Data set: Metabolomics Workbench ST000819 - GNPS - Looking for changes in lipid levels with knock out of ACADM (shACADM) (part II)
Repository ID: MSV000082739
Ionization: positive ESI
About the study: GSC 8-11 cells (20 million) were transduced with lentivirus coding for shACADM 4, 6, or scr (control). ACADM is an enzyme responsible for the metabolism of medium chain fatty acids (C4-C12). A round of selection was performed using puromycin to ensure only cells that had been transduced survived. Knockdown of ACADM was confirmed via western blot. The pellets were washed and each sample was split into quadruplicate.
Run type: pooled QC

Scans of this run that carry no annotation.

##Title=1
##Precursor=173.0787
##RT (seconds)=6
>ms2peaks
69.9615=12.1; 71.9393=12.8; 89.0327=8.6
112.9182=8.3; 113.9473=100.0; 131.0756=9.8
131.9564=10.5; 154.9716=91.6; 155.0634=11.1
155.1029=12.2

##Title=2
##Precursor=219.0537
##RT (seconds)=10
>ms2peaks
54.9868=4.9; 98.9726=100.0; 158.9904=27.1
159.0267=33.5; 203.1350=5.6

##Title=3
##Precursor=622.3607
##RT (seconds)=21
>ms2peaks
112.8955=56.1; 114.8931=28.5; 268.8317=46.5
270.8267=37.8; 292.8736=52.9; 294.8724=24.9
338.6873=28.3; 426.7656=33.5; 442.7337=30.5
524.7397=100.0

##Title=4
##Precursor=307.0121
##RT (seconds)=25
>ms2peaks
112.8948=3.1; 166.9492=3.6; 167.0857=2.9
208.9772=1.6; 209.0060=2.0; 209.0576=2.3
225.0478=1.2; 225.0874=2.1; 247.0702=1.8
307.0125=100.0

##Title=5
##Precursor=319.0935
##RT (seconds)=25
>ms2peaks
94.9307=1.1; 136.9398=12.7; 138.9388=19.4
218.9431=5.2; 220.9411=10.7; 233.0360=1.3
234.9176=1.7; 236.9146=6.3; 274.9112=1.9
319.0939=100.0

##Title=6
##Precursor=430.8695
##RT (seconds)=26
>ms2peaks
136.9398=69.6; 168.9501=6.0; 234.9155=100.0
332.8930=84.5; 332.9450=3.5; 348.9912=3.5
370.8915=6.1; 371.0028=4.9; 371.1107=5.6
430.8655=30.4

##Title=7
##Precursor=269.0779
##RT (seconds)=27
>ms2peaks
104.9928=23.6; 112.8959=23.3; 139.0379=8.3
153.0517=9.9; 186.9930=31.1; 209.1170=100.0
251.1257=50.4; 251.2015=7.2; 252.1870=6.1
269.0783=56.2

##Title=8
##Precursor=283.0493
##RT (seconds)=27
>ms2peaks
114.9614=2.4; 119.0503=1.2; 133.0606=1.3
136.0833=1.0; 163.0297=1.1; 171.0229=1.2
251.1314=1.1; 251.1641=1.2; 266.1490=1.0
283.0482=100.0

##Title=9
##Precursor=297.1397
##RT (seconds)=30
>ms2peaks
59.0619=34.0; 116.8885=12.0; 133.0645=100.0
149.0227=24.7; 150.0274=23.9; 196.1423=15.5
215.1003=12.4; 279.1241=11.9; 279.1976=24.4
279.2311=54.2

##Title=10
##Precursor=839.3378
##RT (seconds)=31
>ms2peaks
425.1343=46.4; 453.1646=100.0; 839.3345=11.9

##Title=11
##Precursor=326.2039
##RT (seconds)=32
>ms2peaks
88.1138=89.0; 193.1266=28.3; 263.2053=21.0
266.1507=24.2; 273.1879=39.8; 291.1955=100.0
308.2411=30.9; 309.1594=26.1; 309.2020=46.3
309.2222=99.3

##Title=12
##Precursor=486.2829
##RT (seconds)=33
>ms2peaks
100.1134=25.1; 371.2297=8.8; 387.3259=8.3
409.3291=7.8; 415.3223=15.7; 433.2739=9.5
433.3327=7.8; 451.3449=11.6; 469.3465=24.8
486.2807=100.0

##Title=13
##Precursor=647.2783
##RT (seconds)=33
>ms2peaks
233.0785=87.8; 409.1615=67.1; 416.2204=6.8
425.1263=11.5; 437.1944=55.6; 453.1646=100.0
454.1819=10.4; 455.1631=29.0; 587.0471=7.0
611.3386=4.3

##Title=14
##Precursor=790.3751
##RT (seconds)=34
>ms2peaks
375.1750=8.5; 376.2098=10.9; 387.1796=100.0
404.2061=53.9; 415.2067=10.8; 432.2437=8.4
437.1894=10.2; 453.1624=26.9; 454.1697=23.3
790.3666=31.3

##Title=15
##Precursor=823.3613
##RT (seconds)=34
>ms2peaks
409.1617=24.0; 437.1928=100.0; 453.1679=10.2
823.3638=41.7

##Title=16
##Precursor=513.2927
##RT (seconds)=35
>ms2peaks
99.0916=19.6; 124.9897=10.5; 185.0079=9.0
259.0636=11.6; 277.0725=6.7; 379.1077=8.4
437.1919=9.9; 453.1611=100.0; 455.1720=19.0
513.2980=38.5

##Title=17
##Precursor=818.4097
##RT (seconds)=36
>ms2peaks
119.0868=11.2; 135.0817=2.5; 281.1373=5.0
387.1803=24.6; 397.2017=2.1; 404.2059=15.3
415.2115=100.0; 432.2374=54.2; 818.4099=30.9

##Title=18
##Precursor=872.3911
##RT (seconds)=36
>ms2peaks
415.2147=6.6; 437.1913=2.7; 441.2044=4.6
453.1677=9.7; 454.1716=14.6; 455.1662=56.5
455.7416=2.9; 456.1671=100.0; 457.1730=80.5
458.1747=41.4

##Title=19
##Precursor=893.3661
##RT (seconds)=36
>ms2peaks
437.1963=4.0; 443.2913=2.9; 453.1687=100.0
454.1675=8.9; 478.1653=5.6; 479.1639=82.5
479.2120=3.2; 479.2467=4.9; 479.3282=2.0
893.3652=47.6

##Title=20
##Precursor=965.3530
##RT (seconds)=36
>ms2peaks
453.1659=100.0; 491.1205=3.3; 551.1431=21.8
867.3661=8.9; 905.3307=7.9; 965.3421=24.9

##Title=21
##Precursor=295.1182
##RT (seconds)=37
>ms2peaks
97.0315=7.9; 105.0722=8.7; 127.0382=12.4
133.0648=100.0; 149.0230=11.5; 179.1435=6.8
277.1048=11.3; 277.2178=47.1; 278.1805=9.8
295.1170=75.3

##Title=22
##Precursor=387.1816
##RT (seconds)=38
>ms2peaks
105.0708=37.4; 121.0650=8.0; 175.0148=36.4
227.0447=3.2; 231.0781=6.4; 267.1243=3.9
275.0661=9.8; 281.1013=2.5; 331.1295=100.0

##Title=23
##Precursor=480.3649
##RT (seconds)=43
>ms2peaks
385.3113=13.2; 399.3239=16.5; 407.1031=57.2
409.3102=30.8; 420.2197=16.9; 427.3212=60.4
445.3321=92.7; 463.1645=78.6; 463.3415=100.0
480.3647=52.2

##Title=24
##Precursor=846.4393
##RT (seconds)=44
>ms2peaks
119.0860=13.0; 135.0809=4.9; 281.1388=13.4
295.1182=3.7; 397.2020=4.2; 415.2104=100.0
432.2370=41.6; 846.4390=15.0

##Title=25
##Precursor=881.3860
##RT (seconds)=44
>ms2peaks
453.1667=39.5; 467.1826=100.0; 881.3852=26.5

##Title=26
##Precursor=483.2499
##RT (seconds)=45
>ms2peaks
69.0468=29.8; 119.0877=16.6; 412.3276=28.9
415.2098=37.6; 423.2177=12.8; 430.3373=44.9
447.3424=12.5; 448.3462=38.0; 466.3568=56.2
483.2476=100.0

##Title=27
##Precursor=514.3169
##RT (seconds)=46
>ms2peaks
83.0867=1.4; 100.1136=21.4; 119.0865=10.5
135.0802=2.3; 281.1383=2.2; 371.2299=1.3
380.1083=1.0; 415.2107=21.7; 454.1608=7.1
514.3140=100.0

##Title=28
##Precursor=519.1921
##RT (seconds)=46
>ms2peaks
132.1395=2.4; 416.2119=5.9; 437.1925=100.0
453.1637=2.4; 459.1733=17.2; 502.2814=3.9
519.1937=19.0

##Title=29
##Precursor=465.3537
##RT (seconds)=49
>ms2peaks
165.0313=5.5; 298.1270=4.4; 354.1937=11.9
387.3219=5.1; 405.2295=5.7; 411.3285=7.8
429.3369=20.0; 447.3473=24.3; 448.2111=100.0
465.3577=53.8

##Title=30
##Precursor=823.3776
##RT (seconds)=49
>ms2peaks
407.1795=3.5; 408.1850=5.4; 409.1666=39.1
437.1926=100.0; 438.1989=9.6; 439.2000=5.4
453.1674=16.6; 454.1718=8.8; 455.1680=18.5
823.3741=66.4

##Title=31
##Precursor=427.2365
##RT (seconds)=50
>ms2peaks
59.0647=23.9; 119.0888=2.1; 133.0859=2.0
177.1124=1.7; 391.3171=2.0; 391.3317=1.9
409.3210=1.2; 409.3570=1.0; 410.3207=5.6
427.2351=100.0

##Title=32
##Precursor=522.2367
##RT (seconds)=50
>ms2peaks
260.9920=4.3; 337.0233=8.7; 393.0865=37.2
449.1487=100.0; 466.1729=2.3; 505.2145=10.2
522.2400=18.5

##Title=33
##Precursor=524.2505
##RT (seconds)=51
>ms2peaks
331.1293=10.3; 377.0910=4.2; 387.1933=6.8
395.1007=20.5; 433.1534=6.1; 450.1537=2.4
451.1631=100.0; 507.2236=7.5; 524.2521=21.2

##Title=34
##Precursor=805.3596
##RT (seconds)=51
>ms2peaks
391.1776=13.2; 421.2164=3.2; 437.1925=100.0
453.1660=2.1; 805.3654=37.0

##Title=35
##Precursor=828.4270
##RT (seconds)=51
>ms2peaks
119.0860=12.4; 247.1324=2.0; 263.1275=16.6
397.2004=85.6; 414.2274=100.0; 415.2106=48.1
432.2373=21.6; 460.2718=5.9; 828.4291=39.4

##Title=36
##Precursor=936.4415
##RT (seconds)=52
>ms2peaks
119.0856=7.5; 281.1375=5.3; 385.1656=2.6
393.0889=3.1; 415.2104=100.0; 432.2380=29.0
449.1480=38.2; 505.2167=11.4; 522.2394=26.7
936.4422=49.7

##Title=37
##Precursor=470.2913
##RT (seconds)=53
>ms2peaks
74.0986=23.6; 133.0854=6.7; 184.0733=5.2
327.2008=16.7; 375.3280=4.2; 389.3389=7.3
417.3412=7.9; 435.3419=9.7; 453.3438=42.4
470.2911=100.0

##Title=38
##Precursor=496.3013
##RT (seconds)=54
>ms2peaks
100.1138=15.7; 119.0869=2.8; 263.1304=2.0
365.1441=2.7; 397.2090=3.8; 436.1604=5.8
437.1893=4.5; 438.1940=1.7; 461.3673=2.4
496.3045=100.0

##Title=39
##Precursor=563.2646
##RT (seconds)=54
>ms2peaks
59.0634=13.7; 437.1978=0.5; 441.2976=0.5
459.1776=3.3; 485.2986=0.6; 503.1353=0.7
503.2272=1.8; 503.3044=5.9; 527.0815=0.7
563.2665=100.0

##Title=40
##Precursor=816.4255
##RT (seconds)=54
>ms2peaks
119.0858=9.8; 251.1270=36.8; 263.1279=7.9
385.2022=29.9; 402.2279=19.3; 415.2110=100.0
432.2389=33.8; 439.2501=21.0; 474.2873=25.5
816.4324=37.8

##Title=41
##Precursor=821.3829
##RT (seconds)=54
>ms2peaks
407.1821=67.1; 423.1586=2.8; 437.1926=100.0
453.1660=24.6; 479.2387=10.3; 821.3808=45.3

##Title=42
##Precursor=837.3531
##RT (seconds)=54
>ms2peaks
421.1928=2.4; 423.1565=59.9; 437.1922=3.9
438.1976=2.5; 439.2008=2.1; 453.1672=100.0
495.2124=22.6; 837.3600=25.3

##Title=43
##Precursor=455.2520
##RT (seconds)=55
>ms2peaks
59.0636=32.7; 335.1920=0.8; 420.3219=1.9
438.3289=1.3; 455.2530=100.0

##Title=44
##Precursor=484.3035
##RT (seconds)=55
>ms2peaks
88.1137=40.1; 100.1136=3.1; 389.3416=3.7
395.3301=2.3; 403.3549=15.9; 413.3382=15.1
431.3521=27.6; 449.3625=21.2; 467.3696=23.5
484.3041=100.0

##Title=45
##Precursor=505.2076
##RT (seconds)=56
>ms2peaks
337.0244=42.3; 393.0870=100.0; 408.3416=7.9
423.1554=27.8; 425.3612=10.3; 437.1947=7.4
445.2677=8.8; 449.1499=85.5; 488.2754=22.4
488.3903=9.8

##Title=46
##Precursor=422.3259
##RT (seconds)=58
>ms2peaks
85.0293=3.3; 175.0134=5.8; 227.0484=1.3
231.0745=1.0; 293.0334=7.7; 349.0953=42.6
363.2513=1.0; 387.2859=1.0; 405.1582=47.8
422.3263=100.0

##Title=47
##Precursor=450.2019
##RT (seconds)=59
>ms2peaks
119.0847=32.8; 135.0803=4.3; 377.0917=2.6
393.0841=2.1; 394.0897=5.4; 397.3080=4.2
432.3535=3.1; 433.1714=100.0; 450.2085=19.0

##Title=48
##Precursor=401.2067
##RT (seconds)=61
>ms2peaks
59.0625=33.8; 88.1133=100.0; 89.1161=34.1
133.0646=17.0; 134.0681=14.9; 188.1146=12.9
233.1156=14.4; 234.1184=19.1; 384.1891=14.0
401.2105=70.5

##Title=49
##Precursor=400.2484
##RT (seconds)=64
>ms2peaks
88.0771=7.1; 88.1139=100.0; 119.0849=4.0
133.0647=30.6; 159.1163=5.5; 187.1111=10.6
233.1163=45.3; 337.1822=7.8; 383.1858=8.8
400.2484=70.8

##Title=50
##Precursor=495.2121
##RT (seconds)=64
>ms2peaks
86.0978=3.0; 104.1084=11.9; 105.1103=3.9
125.0009=4.6; 184.0729=100.0; 185.0762=28.1
312.2581=2.9; 477.3172=34.7; 495.2129=45.3

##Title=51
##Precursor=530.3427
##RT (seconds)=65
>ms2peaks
74.0992=4.3; 88.1119=4.6; 132.1356=6.3
281.2476=10.3; 299.2542=4.3; 477.3876=6.3
495.4019=10.4; 495.4270=4.4; 513.4064=21.4
530.3383=100.0

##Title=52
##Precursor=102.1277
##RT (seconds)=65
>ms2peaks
58.0686=7.2; 60.0484=100.0; 60.0848=13.5
61.0692=2.8; 74.0987=7.3; 84.0844=2.1
102.1296=77.0

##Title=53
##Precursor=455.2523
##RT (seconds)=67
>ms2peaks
59.0640=44.9; 307.2607=1.2; 391.3606=1.1
395.2084=1.6; 419.3578=1.0; 437.3395=1.1
455.2542=100.0

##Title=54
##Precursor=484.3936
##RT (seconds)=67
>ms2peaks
88.1136=13.9; 327.2016=12.1; 389.3420=9.7
403.3588=22.0; 413.3382=28.7; 421.3653=14.6
431.3514=50.2; 449.3623=56.3; 467.3677=100.0
484.3866=90.6

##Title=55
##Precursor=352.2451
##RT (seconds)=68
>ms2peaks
71.0878=4.2; 74.0988=51.9; 89.0623=6.9
133.0830=9.9; 195.1240=32.7; 279.0888=5.7
320.2206=5.3; 335.1594=6.8; 335.2196=14.4
335.2789=100.0

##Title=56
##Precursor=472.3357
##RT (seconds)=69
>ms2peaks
119.0847=19.9; 377.3400=5.3; 391.3560=15.4
395.3473=14.0; 401.3402=9.8; 419.3542=18.3
437.3646=7.8; 455.2439=53.8; 455.3723=27.7
472.3411=100.0

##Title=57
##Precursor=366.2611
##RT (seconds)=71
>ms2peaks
88.0765=7.3; 88.1135=100.0; 149.0232=3.4
279.0952=21.5; 331.2587=4.0; 348.2919=3.4
349.1792=2.6; 349.2324=2.8; 349.2881=8.4
366.2653=44.3

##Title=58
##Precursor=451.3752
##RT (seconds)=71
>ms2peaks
161.1338=16.0; 391.3524=34.6; 398.3155=25.1
405.3665=19.7; 415.3244=17.1; 415.3575=100.0
433.3356=29.7; 433.3737=28.7; 434.1540=80.6
451.3706=89.8

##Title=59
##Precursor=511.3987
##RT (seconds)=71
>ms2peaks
325.2491=7.9; 343.2599=7.6; 440.3536=23.1
451.2701=10.4; 458.3738=36.4; 475.3719=12.5
476.3799=91.7; 493.3853=19.8; 494.3889=63.3
511.4001=100.0

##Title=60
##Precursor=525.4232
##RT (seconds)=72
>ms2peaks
59.0650=13.5; 422.2542=6.8; 466.2746=38.5
482.2350=25.5; 489.2927=9.2; 490.3543=16.5
493.3127=13.8; 507.2275=7.5; 508.3502=9.4
525.4223=100.0
